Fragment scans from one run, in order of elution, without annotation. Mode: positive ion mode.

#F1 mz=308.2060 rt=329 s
99.8510(119)
106.9084(120)
111.0431(141)
200.8292(136)
228.1537(124)
234.8091(145)
290.1750(999)

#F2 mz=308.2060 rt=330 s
109.1299(66)
137.1804(69)
149.1067(50)
168.1898(43)
169.2075(75)
232.2811(48)
234.2248(140)
248.1949(263)
262.1979(81)
277.3457(81)
278.3268(225)
290.2811(999)
291.2819(450)
292.0867(56)

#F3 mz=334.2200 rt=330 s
97.1192(406)
101.0512(405)
113.1117(852)
115.1245(271)
169.0981(490)
171.2164(457)
183.1499(265)
187.1372(617)
271.2803(561)
289.2072(626)
299.3237(200)
302.2942(158)
316.3457(999)
317.2651(789)

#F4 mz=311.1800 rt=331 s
123.1359(102)
137.1504(78)
195.1454(85)
210.2263(84)
213.2374(69)
223.2582(80)
237.2581(107)
251.1506(91)
253.2317(130)
264.9944(129)
275.3404(188)
279.2559(124)
293.2380(999)
294.2642(70)

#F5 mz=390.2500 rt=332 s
111.1481(75)
123.1649(203)
139.1579(184)
157.0652(75)
167.2099(114)
169.0857(200)
227.1727(171)
316.3771(127)
327.3043(999)
345.2500(405)
355.4324(106)
358.4215(110)
372.3915(634)
373.3519(587)

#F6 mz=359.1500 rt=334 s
91.0914(213)
97.0264(84)
109.1457(34)
127.0732(235)
145.1328(154)
201.0888(34)
219.1385(72)
231.1761(82)
249.1631(325)
251.1806(999)
267.1632(496)
313.3440(35)
341.2696(477)
342.2818(41)

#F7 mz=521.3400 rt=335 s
181.0442(30)
215.2128(26)
339.3984(69)
427.3633(49)
445.3138(75)
447.3823(27)
458.4746(24)
461.3471(37)
463.4346(59)
485.4923(999)
489.5085(124)
503.4641(107)
504.4597(51)
512.7379(28)

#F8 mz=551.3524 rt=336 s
195.1913(194)
439.3914(280)
457.2823(310)
475.4568(376)
477.3883(280)
487.4460(338)
491.5190(312)
493.3847(822)
495.4549(590)
519.3566(756)
523.9218(333)
532.8232(213)
533.5055(999)
534.4319(224)

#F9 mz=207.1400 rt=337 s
109.1496(31)
113.0692(178)
119.0983(57)
121.1486(38)
137.0396(32)
145.1124(175)
147.1738(112)
149.1600(275)
161.1799(302)
161.9532(30)
165.1671(285)
175.0523(36)
189.1818(999)
189.9454(79)

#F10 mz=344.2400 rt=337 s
281.2727(224)
299.2759(999)
300.0507(41)
309.3545(70)
312.3263(42)
327.3318(226)

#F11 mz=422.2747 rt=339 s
99.0609(40)
111.1036(38)
113.0218(61)
123.1221(66)
125.0711(54)
127.0975(44)
359.3669(64)
362.4128(30)
376.4021(457)
377.3888(999)
378.2982(39)
390.3940(64)
404.3812(184)
405.3678(38)

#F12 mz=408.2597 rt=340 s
99.0418(164)
111.0287(97)
113.0660(116)
115.1376(97)
123.0768(222)
292.3224(142)
327.3790(105)
329.2034(154)
334.3554(366)
345.2557(922)
363.3377(396)
389.4521(158)
390.3848(999)
391.3859(355)

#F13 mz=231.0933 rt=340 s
113.0898(68)
115.0959(63)
125.1451(68)
128.8893(65)
133.1754(46)
135.1339(94)
153.1515(56)
170.0412(52)
173.1720(298)
175.0046(448)
187.1983(213)
189.1977(483)
203.1863(551)
214.1993(999)

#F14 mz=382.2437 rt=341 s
99.0463(46)
231.2780(65)
308.3327(58)
313.3485(41)
319.3900(125)
322.3646(145)
323.3309(41)
324.4002(112)
337.3577(430)
347.3524(356)
350.3685(328)
363.7250(94)
364.3824(999)
365.3322(453)

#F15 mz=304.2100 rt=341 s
97.0646(777)
111.0803(645)
113.0593(999)
127.0741(845)
132.1010(774)
149.0596(645)
152.0045(374)
159.9492(375)
160.0059(483)
231.0780(519)
286.1788(723)
297.1659(650)

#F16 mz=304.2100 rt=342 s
135.1689(39)
137.1800(55)
153.1861(83)
166.1309(42)
175.1301(36)
181.2110(43)
184.2149(63)
210.1045(50)
268.0313(116)
272.2569(132)
274.8612(60)
286.2400(522)
287.3378(999)
288.0652(62)

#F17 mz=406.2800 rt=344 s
99.1104(143)
123.1430(100)
276.3035(75)
293.3210(71)
304.2887(205)
332.3751(122)
342.4200(83)
343.3304(431)
360.3266(353)
361.3337(999)
371.3815(85)
374.4062(75)
388.4018(424)
389.3977(173)

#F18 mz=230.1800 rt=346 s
170.1873(44)
188.1970(20)
213.2635(999)
213.9157(181)

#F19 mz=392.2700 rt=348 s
97.0613(156)
99.1037(190)
111.0902(101)
113.0676(310)
123.0654(175)
141.1544(116)
157.1365(183)
295.3056(147)
328.7134(241)
329.3563(999)
347.3146(254)
357.3459(149)
374.3255(702)
375.2884(253)

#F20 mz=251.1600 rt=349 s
113.1201(230)
123.1576(999)
129.0606(293)
149.1656(218)
154.1927(169)
167.2081(233)
173.2019(148)
175.1490(268)
179.2104(164)
191.1795(482)
195.2397(124)
205.2563(381)
209.2290(524)
232.2869(140)

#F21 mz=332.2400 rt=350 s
97.1330(168)
113.1280(999)
121.1205(72)
133.1748(64)
137.1659(65)
171.2166(122)
185.1931(76)
269.3014(707)
273.2330(89)
287.2096(970)
288.2676(78)
296.2533(70)
297.3570(228)
315.3375(887)

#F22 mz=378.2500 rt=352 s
97.0645(551)
101.0611(499)
121.1003(416)
141.0228(368)
162.1084(327)
167.0655(368)
265.0740(483)
292.2028(708)
303.1886(532)
315.0147(368)
360.2292(999)

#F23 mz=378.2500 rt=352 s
97.1352(68)
99.1243(253)
123.1029(50)
141.0287(78)
181.2258(38)
197.2202(39)
262.2129(41)
315.3065(58)
332.2132(52)
333.3712(188)
359.7372(88)
360.4451(481)
361.3972(999)
362.6912(38)

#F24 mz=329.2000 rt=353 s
137.1029(105)
139.0399(110)
140.1520(69)
167.2046(69)
183.2130(88)
201.1711(69)
251.2800(75)
252.9972(256)
255.2811(406)
269.2687(301)
285.2640(83)
297.3207(999)
311.3745(894)
312.3744(275)

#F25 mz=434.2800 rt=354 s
113.1248(153)
123.1511(319)
125.1587(140)
183.1907(162)
195.2097(212)
353.3888(294)
371.2835(748)
376.4563(337)
389.2340(909)
399.3997(537)
402.4279(276)
404.4925(204)
416.4510(999)
417.4713(505)

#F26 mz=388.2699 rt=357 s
113.0405(90)
123.1003(109)
167.1476(99)
207.1486(85)
225.1543(118)
285.2064(130)
291.3163(62)
307.3310(116)
314.2664(153)
325.2558(999)
343.2380(439)
353.3506(114)
370.3461(238)
371.2950(554)

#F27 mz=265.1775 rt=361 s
109.1312(50)
119.0196(37)
149.1136(131)
153.1913(90)
189.2388(68)
195.1640(304)
196.0590(38)
203.2542(31)
223.2104(123)
229.2780(122)
233.2913(850)
234.0246(83)
247.3070(999)
248.2847(193)

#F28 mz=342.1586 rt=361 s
137.1013(21)
195.1996(20)
213.0816(178)
250.2930(22)
258.2754(25)
279.2039(112)
297.3239(265)
306.7044(23)
323.7494(48)
325.2840(999)

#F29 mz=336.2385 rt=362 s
253.2291(27)
277.3128(21)
279.3161(21)
292.3174(999)
293.1556(62)
309.3338(21)
319.3753(223)
320.3806(544)

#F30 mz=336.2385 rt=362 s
123.0804(36)
131.0698(33)
136.0526(79)
151.0502(106)
164.1068(56)
207.1135(62)
224.1383(46)
252.1343(999)
261.1429(28)
265.1776(55)
266.1803(54)
300.1952(32)
317.2060(89)
318.1856(168)

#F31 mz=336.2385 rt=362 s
97.1340(31)
99.0903(30)
113.1414(21)
252.2358(471)
262.3241(69)
265.2844(39)
273.2189(129)
278.1018(20)
308.3547(138)
317.3445(21)
318.3054(999)
319.2570(63)

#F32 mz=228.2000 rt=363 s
97.0969(21)
109.1310(30)
130.0847(66)
175.1707(314)
175.8933(31)
193.1920(767)
194.0283(34)
210.2438(202)
211.1896(999)
211.8484(96)

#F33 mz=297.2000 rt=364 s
167.1208(32)
195.2102(60)
219.2606(81)
221.1440(25)
223.2822(85)
237.3020(168)
238.2828(36)
251.2709(104)
279.3271(999)
280.3476(43)
282.3313(23)

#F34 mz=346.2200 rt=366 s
127.1330(48)
141.0976(41)
155.0912(54)
169.1200(76)
171.0470(59)
183.1738(61)
211.2564(58)
283.3082(488)
286.3262(71)
295.3526(90)
301.2737(999)
311.3637(85)
314.3428(86)
329.3902(660)

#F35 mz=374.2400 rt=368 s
123.1163(89)
169.1579(69)
253.2643(75)
255.2760(67)
269.2845(67)
291.2604(441)
300.2795(89)
311.2565(999)
329.3170(430)
339.2903(145)
342.3047(107)
355.3882(93)
356.3395(509)
357.3110(503)

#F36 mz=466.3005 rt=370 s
97.0574(159)
123.0612(301)
157.1699(277)
181.0900(199)
353.3481(182)
369.2784(587)
381.3118(162)
385.2790(411)
392.4333(172)
403.3797(568)
408.4509(165)
421.4509(229)
448.4729(999)
449.3571(579)

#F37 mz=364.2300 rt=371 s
97.0648(22)
101.0596(42)
123.0802(25)
123.1170(24)
139.0724(23)
140.1434(999)
151.0736(37)
224.1863(44)
280.1650(139)
291.2422(27)
292.2017(321)
319.1830(25)
328.1909(24)
346.2486(973)

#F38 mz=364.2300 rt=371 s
157.1730(24)
280.3290(35)
292.3476(289)
301.3537(53)
318.3958(32)
319.3769(94)
329.3294(48)
332.3251(53)
346.4015(999)
347.3933(93)

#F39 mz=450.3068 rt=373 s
123.1514(291)
137.0055(99)
329.3302(144)
335.4079(99)
374.3957(104)
387.4163(501)
391.4812(186)
392.4079(761)
399.3375(81)
404.3617(148)
405.3985(407)
418.4627(155)
432.4261(999)
433.4709(231)

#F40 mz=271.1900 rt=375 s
97.0083(36)
113.0855(183)
171.1150(200)
183.1665(52)
195.1911(83)
211.0993(79)
215.0466(82)
225.2684(232)
229.2009(163)
235.2781(226)
239.1607(70)
243.2931(63)
253.2266(999)
254.2428(411)

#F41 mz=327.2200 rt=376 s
123.1356(72)
137.0432(52)
197.1607(71)
211.1572(79)
251.1072(189)
253.1917(101)
267.3184(259)
271.1779(543)
281.2895(85)
282.2733(155)
291.2986(85)
295.2867(999)
309.2732(706)
310.2552(74)

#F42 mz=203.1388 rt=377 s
74.0721(936)
109.1486(32)
112.1468(153)
133.1513(44)
140.1303(198)
143.1493(49)
147.0927(24)
155.1818(999)
170.1486(121)
171.1310(30)
185.1892(130)

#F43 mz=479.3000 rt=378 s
292.3660(159)
306.8047(119)
350.9153(203)
391.4734(318)
392.4165(999)
394.8232(161)
403.4240(138)
415.4904(238)
419.4580(122)
421.3735(239)
438.2287(117)
439.0186(832)
447.4376(421)
461.5111(275)

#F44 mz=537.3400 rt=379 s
128.1072(184)
142.1224(125)
149.0450(742)
150.0437(183)
167.0555(335)
221.0849(113)
281.0512(488)
282.0513(595)
299.0619(953)
300.0625(999)
344.9763(265)
345.9774(336)
360.0304(136)
416.0369(178)

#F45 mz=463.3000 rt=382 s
123.1572(143)
157.1415(364)
285.2749(114)
369.2590(999)
376.4243(479)
384.4703(230)
387.3898(625)
400.4655(244)
403.4211(195)
405.4803(742)
418.4347(483)
431.3977(191)
445.4744(757)
446.3802(571)

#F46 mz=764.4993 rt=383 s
199.1938(217)
225.2272(29)
243.2151(33)
331.2838(112)
375.3301(45)
401.3723(25)
419.3644(29)
463.3829(29)
507.4723(26)
577.5201(59)
595.4905(79)
665.5735(100)
682.0211(28)
683.5565(999)

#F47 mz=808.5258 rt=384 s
225.1845(26)
243.2761(31)
331.3345(82)
375.2885(51)
507.5254(31)
533.4659(37)
551.5197(34)
577.6107(26)
621.5876(67)
639.5404(86)
665.7140(30)
709.6339(136)
726.9849(87)
727.6957(999)

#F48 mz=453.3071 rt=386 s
209.2010(44)
210.1851(959)
227.2117(261)
260.1518(425)
288.1707(53)
291.1942(95)
292.2020(479)
332.2332(160)
360.2282(97)
361.2359(525)
372.2280(176)
374.2433(53)
408.2491(999)
418.3316(44)

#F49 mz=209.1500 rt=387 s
97.0587(139)
109.1352(217)
125.0556(102)
133.0528(176)
135.1800(837)
139.1585(328)
149.1774(850)
150.0828(71)
151.1551(779)
163.2062(799)
165.2055(140)
167.1889(474)
181.8975(999)
192.7903(124)

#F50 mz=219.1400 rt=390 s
135.1013(29)
149.1228(32)
159.0873(59)
163.2036(24)
173.1073(112)
177.2106(77)
191.1459(125)
201.1678(999)
202.0889(30)

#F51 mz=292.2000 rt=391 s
189.2030(50)
208.2257(101)
209.2144(315)
210.0355(50)
215.2703(51)
221.2306(106)
232.2602(108)
234.2834(105)
236.2756(87)
247.2870(85)
260.2878(109)
263.3175(57)
274.2881(999)
275.2289(361)

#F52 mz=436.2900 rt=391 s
113.1279(21)
123.0873(52)
335.3285(34)
337.4172(33)
372.3481(176)
373.3608(999)
378.4248(49)
390.3854(54)
391.3564(232)
404.3334(44)
417.4542(54)
418.4309(306)
419.4004(69)

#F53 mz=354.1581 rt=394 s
103.1118(138)
175.2150(128)
222.2535(135)
256.3239(109)
291.2762(120)
294.3060(102)
296.3052(126)
309.2743(295)
318.3302(134)
319.3894(93)
322.3177(161)
335.3922(181)
336.3458(999)
337.3477(267)

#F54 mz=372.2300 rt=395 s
204.9877(28)
225.0740(38)
270.2550(85)
271.3408(26)
274.3297(33)
295.3685(25)
310.3462(36)
327.4041(874)
354.3711(999)
355.3720(848)
356.3112(42)
363.0143(27)

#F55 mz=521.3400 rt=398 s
123.1221(112)
181.1685(316)
215.1393(574)
339.3085(254)
427.4785(162)
445.3155(999)
457.5304(92)
461.3687(113)
462.6651(116)
463.4641(659)
489.4263(448)
491.4529(168)
503.4590(391)
504.4938(114)

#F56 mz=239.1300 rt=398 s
138.1524(42)
140.1354(81)
161.1210(33)
163.1394(359)
164.2065(44)
165.2059(42)
167.2187(60)
179.1734(57)
181.1614(128)
193.1951(45)
203.2457(156)
220.2464(88)
221.2188(999)
222.1471(117)

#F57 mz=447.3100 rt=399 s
255.1859(190)
289.1609(221)
313.2993(163)
333.3097(182)
345.2965(236)
348.3126(329)
384.3055(460)
387.3258(406)
389.4112(795)
402.3437(999)
415.3709(266)
429.3786(570)
430.3356(133)
431.2236(526)

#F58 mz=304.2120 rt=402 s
113.1310(105)
141.0769(184)
160.1946(72)
211.2119(739)
232.2694(117)
233.2432(90)
237.2392(143)
251.2812(99)
268.2874(106)
269.3309(470)
272.2712(129)
286.2933(992)
287.3248(999)
304.2131(379)

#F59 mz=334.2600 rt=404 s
164.1066(34)
249.1342(51)
250.1211(162)
259.1194(66)
260.1221(167)
277.1285(23)
278.1327(82)
315.1805(24)
316.1851(999)

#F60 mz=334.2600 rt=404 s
99.1247(51)
113.0583(48)
141.1628(52)
171.1720(62)
250.2097(311)
251.2487(49)
271.3342(186)
274.2498(61)
289.3108(166)
298.3169(79)
302.3011(51)
306.2336(61)
316.2892(999)
317.2559(155)

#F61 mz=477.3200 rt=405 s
337.3805(152)
364.4292(269)
372.4046(298)
401.4318(180)
403.4118(187)
413.3717(241)
414.3650(161)
417.3859(192)
419.4619(479)
432.4190(192)
442.4608(160)
445.2696(364)
459.4707(999)
460.4780(314)

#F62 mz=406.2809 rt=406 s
123.1273(72)
209.0266(60)
276.2522(97)
304.3190(257)
306.3603(80)
318.3972(57)
329.2055(50)
343.3566(310)
360.3644(745)
361.3398(999)
374.3863(83)
387.4608(95)
388.4038(590)
389.3526(325)

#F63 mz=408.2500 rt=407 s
292.3249(999)
292.9830(100)
332.3998(264)
345.3443(24)
360.3873(142)
361.3827(64)
362.3446(95)
363.3573(49)
390.4377(54)
391.3919(29)

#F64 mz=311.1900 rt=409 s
123.1240(84)
137.1555(46)
169.1664(54)
179.2214(45)
183.1870(96)
193.2371(68)
195.2115(69)
252.1682(50)
253.3160(97)
265.1683(131)
269.2995(43)
283.2559(62)
293.3547(999)
294.3643(120)

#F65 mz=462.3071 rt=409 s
123.1403(112)
348.3786(70)
365.3419(430)
381.4383(99)
383.3802(99)
386.4167(70)
388.4249(96)
399.3023(667)
404.4557(96)
417.3816(338)
427.3422(121)
430.3380(72)
444.3607(786)
445.2874(999)

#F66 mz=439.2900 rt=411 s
234.1236(29)
275.1757(49)
291.1940(153)
292.1655(44)
308.1967(35)
318.1813(999)
394.0910(21)
394.2333(610)

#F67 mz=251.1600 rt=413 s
109.0540(38)
121.1383(36)
123.1313(410)
149.1478(36)
154.1760(83)
187.2044(83)
205.2537(87)
209.2253(127)
215.2377(226)
217.2690(61)
219.2139(36)
223.2466(67)
233.2432(999)
234.2302(97)

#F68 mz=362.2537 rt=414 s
123.1100(116)
141.1255(77)
157.1300(42)
169.1709(187)
260.3248(52)
261.3176(87)
279.2396(81)
285.3220(43)
299.3345(125)
317.3114(71)
330.3903(42)
343.3729(44)
344.3141(999)
345.3391(216)

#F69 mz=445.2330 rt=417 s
297.3435(73)
313.2544(50)
329.3612(153)
339.3257(64)
356.2769(47)
377.4434(72)
381.4312(149)
382.4428(134)
399.4514(108)
400.4615(151)
413.4596(247)
426.8047(155)
428.4279(117)
429.3417(999)

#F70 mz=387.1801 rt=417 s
97.0503(47)
105.1189(999)
119.0591(65)
127.0451(163)
137.1707(30)
145.1537(45)
233.1810(70)
245.1372(44)
263.1733(182)
265.1818(135)
281.2011(571)
341.4134(35)
369.4163(87)
370.2811(28)

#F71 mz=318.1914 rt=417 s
111.0960(482)
113.1550(999)
123.1136(226)
125.1309(422)
141.1669(200)
153.1545(508)
167.1371(230)
184.1760(245)
211.1795(469)
226.2819(210)
251.2651(255)
260.3107(349)
263.1034(242)
277.1555(295)

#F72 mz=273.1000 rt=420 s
90.1005(431)
91.0909(73)
203.1606(120)
213.2436(999)
215.2375(28)
255.3073(198)

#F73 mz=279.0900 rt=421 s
123.1456(334)
133.1762(65)
137.1405(71)
139.1213(125)
149.1480(355)
151.1967(168)
163.1566(65)
193.2459(363)
201.1975(116)
203.0427(160)
203.8912(63)
205.1840(999)
206.1251(151)
258.3184(65)

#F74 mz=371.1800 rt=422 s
195.0361(99)
239.1613(24)
326.1629(999)
354.1580(169)
371.1745(55)

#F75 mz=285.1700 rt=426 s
111.1178(68)
121.1531(84)
125.1464(64)
127.1715(78)
167.2174(192)
183.1824(64)
197.2393(80)
209.2257(67)
243.1748(208)
249.3075(109)
253.2228(90)
266.3302(121)
267.2865(999)
268.3338(184)

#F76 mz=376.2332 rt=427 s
96.9955(68)
209.2155(85)
277.2986(352)
295.3103(841)
295.9684(74)
312.2090(38)
313.2996(999)
320.3067(113)
331.1589(269)
341.3377(84)
344.4238(74)
358.4013(579)
359.3482(286)
361.4087(37)

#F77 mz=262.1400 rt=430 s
115.0755(27)
140.0707(26)
148.0757(22)
149.0596(22)
161.0960(29)
163.0754(19)
187.1111(19)
188.1068(68)
202.1223(32)
204.1017(115)
218.1169(13)
230.1175(217)
234.1481(16)
262.1437(999)

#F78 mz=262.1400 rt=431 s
149.0927(209)
150.1020(48)
160.2039(39)
161.0682(44)
163.1184(47)
188.2165(107)
193.1804(54)
204.2154(397)
206.2649(51)
219.2197(68)
220.2070(79)
230.2663(999)
233.2291(34)
245.2234(230)

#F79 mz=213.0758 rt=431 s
112.1072(32)
125.1678(54)
138.1460(201)
139.1798(31)
153.1779(439)
154.0229(38)
155.1714(33)
167.0839(430)
167.8053(26)
181.2349(31)
185.0865(561)
185.8047(71)
195.1821(999)
196.2004(75)

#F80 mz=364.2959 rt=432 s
248.2680(37)
273.2803(87)
277.3044(180)
278.1737(28)
280.3308(42)
306.3814(44)
319.3243(999)
320.3629(65)
329.3882(30)
332.4004(35)
336.3358(55)
346.4233(284)
347.3695(86)

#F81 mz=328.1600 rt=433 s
234.7763(40)
244.2546(52)
245.2432(351)
251.1755(46)
252.2782(77)
253.2921(63)
256.2937(90)
265.2984(104)
283.2616(999)
284.3107(72)
292.3365(66)
296.3060(218)
310.3352(654)
311.2855(471)

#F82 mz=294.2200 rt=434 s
164.1743(150)
172.1684(119)
178.9850(63)
180.1593(87)
182.1922(364)
192.1838(141)
193.2057(141)
234.2452(193)
238.2892(260)
240.2527(46)
249.2098(49)
252.2583(156)
276.2581(999)
277.2570(330)

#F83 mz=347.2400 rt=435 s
151.1309(72)
179.2288(63)
219.2801(57)
225.2294(46)
287.3038(56)
289.3375(183)
291.3170(77)
301.2502(92)
302.1939(60)
311.3610(170)
315.3228(158)
329.3394(999)
330.2960(111)
330.9844(43)

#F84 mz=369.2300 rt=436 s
105.0699(999)
119.0492(48)
157.1013(30)
185.0960(50)
197.1145(32)
277.1411(33)
295.1522(27)
309.1677(30)
309.2036(55)
327.0782(21)

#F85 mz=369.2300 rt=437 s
105.1425(999)
123.1279(100)
233.2138(117)
235.2140(100)
249.2326(216)
263.2782(135)
277.2667(232)
295.3377(284)
309.3510(494)
310.3232(132)
323.3800(121)
333.4138(143)
337.3764(253)
351.4305(797)

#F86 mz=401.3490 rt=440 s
211.2519(42)
239.3023(52)
253.2270(49)
265.2070(268)
329.3709(66)
341.3950(105)
345.2715(53)
355.3643(44)
359.3894(39)
365.4376(145)
369.4143(178)
382.7802(67)
383.4142(999)
384.3921(342)

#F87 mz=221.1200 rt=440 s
99.0442(36)
121.0649(76)
135.0806(42)
149.0598(47)
149.0961(54)
165.0911(52)
175.1118(83)
177.0910(108)
179.0704(34)
193.0860(655)
203.1067(320)
203.1429(37)
203.1792(43)
221.1172(999)

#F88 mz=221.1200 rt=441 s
109.1179(39)
133.1721(30)
135.1189(49)
137.1409(43)
149.1378(92)
161.1834(79)
165.2024(109)
177.1807(138)
179.2016(52)
193.1566(213)
203.2510(999)

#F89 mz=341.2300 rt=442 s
239.1612(52)
240.1981(41)
265.2600(39)
267.3139(60)
277.2708(112)
281.1808(185)
283.3316(28)
285.2878(29)
295.2734(97)
299.3251(22)
305.3077(232)
309.2772(999)
323.3985(587)
324.2863(50)

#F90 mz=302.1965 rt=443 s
106.9043(132)
136.0760(284)
140.1436(99)
144.1024(289)
149.0594(338)
150.0648(124)
175.1364(103)
216.2303(111)
242.0872(204)
256.1045(153)
270.0783(999)
272.7326(98)
275.1751(690)

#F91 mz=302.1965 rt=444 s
149.1548(110)
155.0333(102)
179.2076(105)
200.1842(94)
226.2747(134)
228.2684(93)
241.2104(122)
242.2605(119)
249.3030(87)
266.1622(146)
270.2742(334)
284.3441(999)
285.2956(910)
294.0293(121)

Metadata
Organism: Homo sapiens
Instrument: LTQ Orbitrap Velos
Preparation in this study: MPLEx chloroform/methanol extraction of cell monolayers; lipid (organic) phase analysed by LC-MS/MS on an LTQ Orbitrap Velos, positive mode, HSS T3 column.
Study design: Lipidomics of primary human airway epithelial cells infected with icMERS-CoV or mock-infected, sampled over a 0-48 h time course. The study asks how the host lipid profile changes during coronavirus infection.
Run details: method: lipidomics LC-MS/MS positive mode, HSS T3 column, LTQ Orbitrap Velos; time: 0 h; material: primary human airway epithelial cells; treatment: icMERS-CoV infection
Study: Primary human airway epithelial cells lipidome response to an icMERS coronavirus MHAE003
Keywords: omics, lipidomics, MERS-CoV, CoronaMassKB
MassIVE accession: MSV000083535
